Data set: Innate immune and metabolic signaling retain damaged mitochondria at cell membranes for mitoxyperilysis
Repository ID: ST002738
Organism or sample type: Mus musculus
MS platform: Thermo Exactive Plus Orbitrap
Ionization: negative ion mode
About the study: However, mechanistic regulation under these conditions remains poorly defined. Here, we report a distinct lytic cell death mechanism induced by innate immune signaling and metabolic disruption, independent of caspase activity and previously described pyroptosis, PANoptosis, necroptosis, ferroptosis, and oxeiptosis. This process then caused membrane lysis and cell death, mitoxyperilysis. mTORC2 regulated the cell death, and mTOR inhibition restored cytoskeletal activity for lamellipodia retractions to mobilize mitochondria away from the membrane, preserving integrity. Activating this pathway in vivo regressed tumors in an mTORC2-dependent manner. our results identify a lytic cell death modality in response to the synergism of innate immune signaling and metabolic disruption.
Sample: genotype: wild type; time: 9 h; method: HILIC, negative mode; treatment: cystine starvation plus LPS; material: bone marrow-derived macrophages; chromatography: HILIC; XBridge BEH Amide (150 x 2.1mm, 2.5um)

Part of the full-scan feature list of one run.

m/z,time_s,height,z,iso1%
72.943,526,1.3e5,-,-
195.811,526,8.5e4,-,-
142.973,526,5.3e4,-,-
140.976,526,4.1e4,-,-
162.842,526,3.8e4,-,-
197.808,528,1.1e5,-,-
142.033,528,3.7e4,-,-
357.068,528,3.7e4,-,-
228.043,531,3.4e5,-,-
321.091,531,2.4e5,-,-
410.152,531,2.3e5,-,-
103.040,531,2.3e5,-,-
74.024,531,2.2e5,-,-
887.568,531,1.8e5,-,-
374.175,531,1.7e5,-,-
220.065,531,1.6e5,-,-
406.198,531,1.5e5,1,24
245.103,531,1.3e5,-,-
442.175,531,1.1e5,-,-
284.055,531,1.1e5,-,-
287.161,531,9.6e4,-,-
162.023,531,9.2e4,-,-
238.031,531,7.9e4,-,-
275.103,531,7.8e4,-,-
277.095,531,5.0e4,-,-
267.111,531,3.8e4,-,-
889.577,531,3.7e4,-,-
190.018,531,3.6e4,-,-
286.052,531,3.4e4,-,-
158.082,533,7.7e5,-,-
861.555,533,4.3e5,1,43
178.051,533,3.9e5,-,-
859.539,533,1.3e5,-,-
88.004,533,9.7e4,-,-
172.098,533,8.7e4,-,-
147.045,533,3.1e4,-,-
131.071,536,7.6e5,1,6
117.929,536,1.8e5,-,-
73.029,536,1.4e5,-,-
334.133,536,8.2e4,-,-
283.264,536,3.8e4,-,-
112.988,536,3.1e4,-,-
111.020,538,5.9e5,-,-
290.105,538,2.5e5,-,-
833.521,538,1.8e5,-,-
137.024,538,1.0e5,-,-
807.506,538,7.4e4,-,-
115.004,538,6.6e4,-,-
118.927,538,5.3e4,-,-
114.934,538,4.9e4,-,-
263.078,538,4.6e4,-,-
159.041,538,4.2e4,-,-
124.991,538,4.1e4,-,-
667.191,538,3.7e4,-,-
116.934,538,3.4e4,-,-
194.055,538,3.1e4,-,-
202.028,540,7.1e5,1,9
371.065,540,4.4e5,-,-
201.113,540,2.9e5,1,9
396.087,540,2.1e5,1,13
172.991,540,2.1e5,-,-
136.040,540,2.0e5,-,-
391.050,540,1.5e5,1,19
486.183,540,1.4e5,-,-
74.006,540,9.5e4,-,-
291.097,540,8.1e4,-,-
450.206,540,7.6e4,-,-
259.112,540,6.0e4,-,-
339.200,540,5.6e4,-,-
171.060,540,4.7e4,-,-
488.179,540,4.5e4,-,-
116.035,540,4.2e4,-,-
108.045,540,4.0e4,-,-
418.069,540,3.6e4,-,-
171.832,540,3.6e4,-,-
234.158,540,3.0e4,-,-
99.926,540,2.9e4,-,-
233.103,543,3.8e4,-,-
193.047,543,3.1e4,-,-
278.063,545,1.8e5,-,-
329.073,545,5.4e4,-,-
125.036,545,4.0e4,-,-
293.096,548,8.3e5,1,12
157.051,548,8.1e4,-,-
393.047,548,5.2e4,-,-
193.048,548,4.7e4,-,-
405.205,548,3.9e4,-,-
117.035,548,3.1e4,-,-
70.946,550,1.3e5,-,-
74.007,550,1.2e5,-,-
72.943,550,1.0e5,-,-
372.068,550,6.7e4,-,-
158.061,550,4.9e4,-,-
309.091,553,7.4e5,1,11
345.068,553,9.4e4,-,-
305.096,553,8.4e4,-,-
247.118,553,6.4e4,-,-
248.997,553,3.3e4,-,-
172.098,555,9.5e4,-,-
255.087,555,5.8e4,-,-
324.104,555,5.3e4,-,-
138.971,555,4.8e4,-,-
216.062,555,4.8e4,-,-
129.034,555,3.8e4,-,-
85.037,555,3.6e4,-,-
271.166,555,3.5e4,-,-
439.225,555,3.2e4,-,-
131.035,557,9.2e5,-,-
281.028,557,6.7e5,1,11
158.046,557,3.4e5,-,-
208.960,557,3.3e5,-,-
288.127,557,2.7e5,1,16
116.972,557,2.4e5,-,-
145.051,557,1.4e5,-,-
113.024,557,1.3e5,-,-
210.957,557,1.1e5,-,-
88.004,557,9.3e4,-,-
99.045,557,6.7e4,-,-
291.081,557,5.5e4,-,-
215.129,557,4.3e4,-,-
151.001,557,4.2e4,-,-
145.014,557,4.0e4,-,-
123.012,557,4.0e4,-,-
227.129,557,4.0e4,-,-
158.939,557,3.3e4,-,-
122.033,557,3.2e4,-,-
131.071,560,4.4e5,-,-
152.939,560,8.5e4,-,-
124.007,560,7.3e4,-,-
208.061,560,5.7e4,-,-
164.839,560,4.9e4,-,-
202.047,560,4.3e4,-,-
143.035,560,4.3e4,-,-
137.036,560,3.8e4,-,-
272.089,560,3.7e4,-,-
190.051,560,3.6e4,-,-
326.101,560,3.0e4,-,-
208.845,562,4.3e5,-,-
248.080,562,3.7e5,2,27
159.066,562,1.9e5,-,-
502.632,562,6.2e4,-,-
180.934,562,4.7e4,-,-
323.107,562,4.5e4,-,-
132.954,562,4.2e4,-,-
256.094,562,3.9e4,-,-
249.078,562,3.7e4,-,-
129.004,562,3.4e4,-,-
297.086,562,3.1e4,-,-
119.947,565,7.8e5,-,-
134.061,565,2.0e5,-,-
97.066,565,1.1e5,-,-
500.635,565,6.2e4,-,-
214.028,565,4.5e4,-,-
282.778,565,4.3e4,-,-
385.099,565,4.2e4,-,-
274.792,565,3.7e4,-,-
84.951,565,3.3e4,-,-
562.589,565,3.1e4,-,-
326.759,567,2.8e5,-,-
277.119,567,1.6e5,-,-
384.718,567,1.4e5,-,-
559.305,567,8.3e4,-,-
286.772,567,5.3e4,-,-
128.999,567,4.7e4,-,-
440.680,567,3.6e4,-,-
156.878,567,3.2e4,-,-
451.171,567,3.2e4,-,-
469.141,567,2.9e4,-,-
270.798,569,8.8e5,-,-
266.804,569,7.5e5,-,-
210.842,569,6.0e5,-,-
154.881,569,3.8e5,-,-
328.756,569,2.3e5,-,-
173.082,569,2.1e5,-,-
324.762,569,1.5e5,-,-
537.319,569,1.3e5,-,-
330.754,569,1.2e5,-,-
386.715,569,1.1e5,-,-
444.674,569,1.0e5,-,-
342.077,569,9.5e4,-,-
442.677,569,8.7e4,-,-
613.233,569,8.6e4,-,-
98.025,569,8.5e4,-,-
164.839,569,7.1e4,-,-
398.266,569,6.7e4,-,-
189.113,569,5.5e4,-,-
504.629,569,4.9e4,-,-
382.721,569,4.7e4,-,-
495.142,569,4.5e4,-,-
182.046,569,4.0e4,-,-
599.320,569,3.6e4,-,-
560.592,569,3.5e4,-,-
346.117,569,3.4e4,-,-
531.272,572,6.7e5,1,28
339.115,572,6.2e5,1,17
557.289,572,4.5e5,1,35
245.093,572,4.1e5,1,22
212.839,572,2.9e5,-,-
272.795,572,2.6e5,-,-
535.303,572,2.0e5,1,33
398.104,572,1.3e5,-,-
284.775,572,8.1e4,-,-
275.107,572,7.7e4,-,-
274.111,572,7.4e4,-,-
446.671,572,7.3e4,-,-
130.957,572,6.9e4,-,-
388.712,572,6.6e4,-,-
394.998,572,6.3e4,-,-
214.836,572,6.1e4,-,-
199.805,572,5.8e4,-,-
136.991,572,5.3e4,-,-
189.103,572,3.7e4,-,-
349.106,574,3.9e5,1,21
533.288,574,2.6e5,1,26
188.093,574,1.5e5,-,-
233.093,574,1.5e5,-,-
300.039,574,1.5e5,-,-
283.070,574,9.0e4,-,-
164.072,574,5.4e4,-,-
202.091,574,4.5e4,-,-
459.166,574,4.0e4,-,-
130.087,574,3.1e4,-,-
208.014,574,3.0e4,-,-
392.183,577,4.8e5,1,15
337.039,577,3.1e5,1,13
567.248,577,2.7e5,1,29
511.304,577,2.5e5,1,28
204.066,577,2.3e5,1,15
529.256,577,2.1e5,-,-
360.160,577,1.8e5,-,-
211.109,577,1.5e5,-,-
428.159,577,1.4e5,-,-
319.076,577,7.5e4,-,-
241.072,577,7.4e4,-,-
201.077,577,5.7e4,-,-
184.098,577,5.6e4,-,-
396.995,577,5.3e4,-,-
818.475,577,5.0e4,-,-
94.030,577,4.8e4,-,-
199.109,577,4.5e4,-,-
430.156,577,3.6e4,-,-
188.975,579,4.2e5,-,-
71.050,579,2.9e5,-,-
71.013,579,2.3e5,-,-
134.866,579,2.3e5,-,-
172.999,579,2.1e5,-,-
430.121,579,1.5e5,-,-
210.957,579,1.4e5,-,-
228.944,579,1.2e5,-,-
396.136,579,1.2e5,-,-
138.020,579,9.5e4,-,-
367.133,579,8.8e4,-,-
130.013,579,7.8e4,-,-
69.034,579,7.5e4,-,-
187.981,579,7.5e4,-,-
514.284,579,7.4e4,-,-
101.007,579,6.6e4,-,-
174.996,579,6.3e4,-,-
152.996,579,4.8e4,-,-
432.118,579,4.6e4,-,-
398.133,579,4.5e4,-,-
597.305,579,4.4e4,-,-
132.038,579,3.9e4,-,-
673.484,579,3.8e4,-,-
245.043,579,3.4e4,-,-
373.099,581,5.6e5,1,17
507.272,581,3.8e5,1,27
83.991,581,1.7e5,-,-
394.144,581,1.7e5,-,-
213.997,581,1.4e5,-,-
153.032,581,9.9e4,-,-
495.272,581,9.8e4,-,-
266.918,581,8.9e4,-,-
127.897,581,7.5e4,-,-
244.936,581,6.1e4,-,-
268.915,581,5.9e4,-,-
426.147,581,4.9e4,-,-
137.940,581,4.8e4,-,-
400.118,581,4.2e4,-,-
246.933,581,3.8e4,-,-
242.078,581,3.3e4,-,-
295.076,584,7.1e5,1,21
353.118,584,2.6e5,-,-
72.993,584,1.3e5,-,-
390.170,584,1.2e5,-,-
389.094,584,1.2e5,-,-
96.960,584,8.1e4,-,-
125.929,584,7.1e4,-,-
179.035,584,5.5e4,-,-
203.092,584,4.4e4,-,-
216.055,584,4.0e4,-,-
257.150,584,4.0e4,-,-
347.164,584,4.0e4,-,-
391.091,584,3.7e4,-,-
175.001,584,3.5e4,-,-
314.083,584,3.3e4,-,-
145.087,584,3.1e4,-,-
87.009,586,4.0e5,-,-
483.272,586,2.2e5,-,-
750.549,586,8.2e4,-,-
331.052,586,6.4e4,-,-
160.040,586,6.1e4,-,-
747.519,586,4.4e4,-,-
333.062,589,7.5e5,-,-
134.047,589,6.6e5,-,-
481.257,589,5.2e5,1,24
722.516,589,2.3e5,1,50
176.039,589,2.3e5,-,-
181.000,589,1.9e5,-,-
356.103,589,1.9e5,-,-
351.138,589,1.9e5,-,-
748.533,589,1.4e5,1,61
255.114,589,7.6e4,-,-
359.078,589,5.9e4,-,-
668.295,589,5.3e4,-,-
846.508,589,4.9e4,-,-
868.490,589,3.7e4,-,-
387.115,589,3.4e4,-,-
125.036,589,3.4e4,-,-
620.294,589,3.0e4,-,-
277.119,591,3.0e5,1,13
279.111,591,2.5e5,-,-
142.051,591,1.7e5,-,-
146.025,591,1.3e5,-,-
301.177,591,1.2e5,-,-
820.566,591,1.2e5,1,30
169.834,591,1.0e5,-,-
281.108,591,8.2e4,-,-
170.082,591,7.9e4,-,-
356.219,591,7.6e4,-,-
766.543,591,7.4e4,-,-
256.101,591,6.5e4,-,-
112.040,591,5.0e4,-,-
114.020,591,4.8e4,-,-
140.035,591,4.7e4,-,-
295.118,591,4.7e4,-,-
119.017,591,4.6e4,-,-
127.998,591,4.5e4,-,-
213.056,591,3.8e4,-,-
244.101,591,3.5e4,-,-
199.007,591,3.3e4,-,-
279.057,593,6.1e5,1,10
270.117,593,5.2e5,1,14
794.551,593,2.5e5,1,44
381.149,593,2.5e5,1,20
148.044,593,2.0e5,-,-
529.256,593,1.0e5,-,-
167.837,593,1.0e5,-,-
133.051,593,8.2e4,-,-
289.087,593,8.2e4,-,-
726.547,593,7.9e4,1,58
698.516,593,7.4e4,-,-
792.535,593,6.7e4,-,-
564.250,593,5.9e4,-,-
170.046,593,5.7e4,-,-
229.119,593,5.1e4,-,-
780.571,593,4.6e4,-,-
173.045,593,3.5e4,-,-
211.098,593,3.3e4,-,-
275.036,593,3.0e4,-,-
169.992,596,4.1e5,-,-
700.531,596,3.3e5,1,36
378.149,596,2.5e5,-,-
766.520,596,1.8e5,1,38
241.083,596,1.6e5,-,-
728.562,596,5.6e4,-,-
127.017,596,5.0e4,-,-
149.028,596,4.1e4,-,-
144.030,596,3.7e4,-,-
308.090,596,3.6e4,-,-
838.561,596,3.1e4,-,-
260.096,596,3.1e4,-,-
201.088,596,3.0e4,-,-
498.289,598,6.5e5,1,29
136.892,598,6.0e5,-,-
526.165,598,2.8e5,1,31
376.133,598,2.6e5,1,15
742.541,598,2.2e5,1,44
412.110,598,1.5e5,-,-
768.535,598,1.2e5,1,36
306.093,598,1.0e5,-,-
147.030,598,9.2e4,-,-
417.126,598,7.2e4,-,-
414.107,598,5.8e4,-,-
95.025,598,3.6e4,-,-
265.119,598,3.0e4,-,-
263.052,601,2.4e5,-,-
716.526,601,1.7e5,1,47
740.502,601,1.3e5,1,49
145.051,601,1.3e5,-,-
379.187,601,8.3e4,-,-
137.892,601,6.0e4,-,-
714.510,601,5.1e4,-,-
379.133,601,5.0e4,-,-
219.087,601,4.4e4,-,-
318.092,603,2.0e5,-,-
744.557,603,1.0e5,1,51
528.272,603,9.6e4,-,-
483.318,603,9.1e4,-,-
332.128,603,8.8e4,-,-
